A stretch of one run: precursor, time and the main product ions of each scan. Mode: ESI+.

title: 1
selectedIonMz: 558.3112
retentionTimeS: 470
mz: [229.157, 247.166, 284.232, 286.177, 312.228, 313.230, 395.264, 396.268, 413.275, 414.277, 415.275, 431.290, 522.364, 558.314]
h: [26, 217, 31, 26, 208, 26, 55, 25, 163, 30, 25, 35, 29, 999]

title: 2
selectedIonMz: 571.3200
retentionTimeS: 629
mz: [179.068, 327.193, 345.205, 353.208, 367.220, 389.230, 399.250, 400.252, 411.213, 443.239, 444.242, 445.243, 481.290, 495.307, 496.310, 497.286, 527.332, 539.296, 540.295, 571.323]
h: [61, 99, 51, 43, 33, 96, 71, 40, 67, 999, 257, 48, 51, 81, 55, 38, 44, 51, 36, 555]

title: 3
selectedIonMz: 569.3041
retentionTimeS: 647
mz: [226.952, 292.058, 327.191, 335.123, 339.190, 343.186, 345.168, 397.235, 479.279, 493.292, 525.318, 539.298, 569.307]
h: [45, 64, 65, 54, 52, 163, 51, 51, 66, 58, 59, 52, 999]

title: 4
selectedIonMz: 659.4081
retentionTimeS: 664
mz: [383.218, 417.224, 418.228, 443.239, 475.265, 476.269, 477.272, 479.312, 537.319, 551.369, 552.374, 555.325, 556.330, 569.345, 583.396, 587.356, 595.360, 627.386, 628.388, 659.411]
h: [88, 219, 46, 48, 999, 234, 42, 41, 36, 91, 40, 58, 33, 40, 61, 36, 49, 148, 42, 486]

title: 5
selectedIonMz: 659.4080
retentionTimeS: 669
mz: [417.224, 418.229, 443.240, 459.236, 473.248, 475.265, 476.268, 477.271, 551.369, 569.344, 587.354, 595.359, 627.383, 628.386, 629.400, 659.411]
h: [204, 40, 61, 30, 35, 999, 238, 59, 38, 56, 48, 33, 71, 37, 31, 434]

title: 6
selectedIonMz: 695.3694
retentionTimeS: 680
mz: [443.240, 444.243, 445.245, 627.385, 628.388, 629.391]
h: [999, 237, 50, 933, 265, 65]

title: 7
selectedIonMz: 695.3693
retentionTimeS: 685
mz: [443.240, 444.242, 445.245, 555.329, 627.385, 628.388, 629.391]
h: [999, 270, 40, 53, 717, 349, 71]

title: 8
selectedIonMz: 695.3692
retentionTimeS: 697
mz: [403.209, 443.239, 444.243, 445.247, 479.310, 551.368, 555.332, 627.384, 628.388, 629.395, 691.366, 692.366, 693.385]
h: [50, 400, 79, 33, 32, 51, 36, 999, 398, 82, 49, 46, 42]

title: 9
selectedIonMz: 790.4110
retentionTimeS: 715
mz: [186.020, 443.240, 444.242, 445.245, 591.369, 609.374, 610.379, 611.379]
h: [128, 999, 322, 39, 34, 179, 53, 36]

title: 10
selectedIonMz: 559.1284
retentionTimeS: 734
mz: [191.004, 207.033, 208.033, 209.029, 223.064, 224.064, 225.045, 225.061, 266.999, 267.999, 268.997, 281.051, 282.052, 283.049, 284.048, 285.009, 342.017, 355.069, 356.071, 357.067, 358.069, 559.130]
h: [11, 65, 21, 19, 56, 33, 21, 32, 67, 50, 32, 64, 44, 36, 13, 12, 17, 53, 53, 48, 20, 999]

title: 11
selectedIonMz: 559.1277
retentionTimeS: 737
mz: [207.034, 208.035, 209.033, 216.945, 223.064, 224.066, 225.043, 225.063, 266.999, 268.000, 268.996, 269.996, 281.050, 282.052, 283.049, 341.018, 355.070, 356.068, 357.067, 358.068, 559.130]
h: [54, 61, 27, 22, 72, 46, 19, 44, 83, 36, 33, 18, 58, 23, 30, 17, 66, 46, 70, 25, 999]

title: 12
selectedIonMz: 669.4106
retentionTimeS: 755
mz: [190.943, 323.079, 326.918, 327.193, 339.232, 383.215, 443.240, 444.243, 509.291, 579.366, 637.385, 669.413]
h: [52, 43, 76, 49, 40, 46, 965, 224, 37, 123, 66, 999]

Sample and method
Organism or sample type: Streptomyces
Acquired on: Bruker maXis ESI Quadrupole TOF
Medium: YPM agar
Extract: methanol, solid phase extraction
Material: agar culture extract
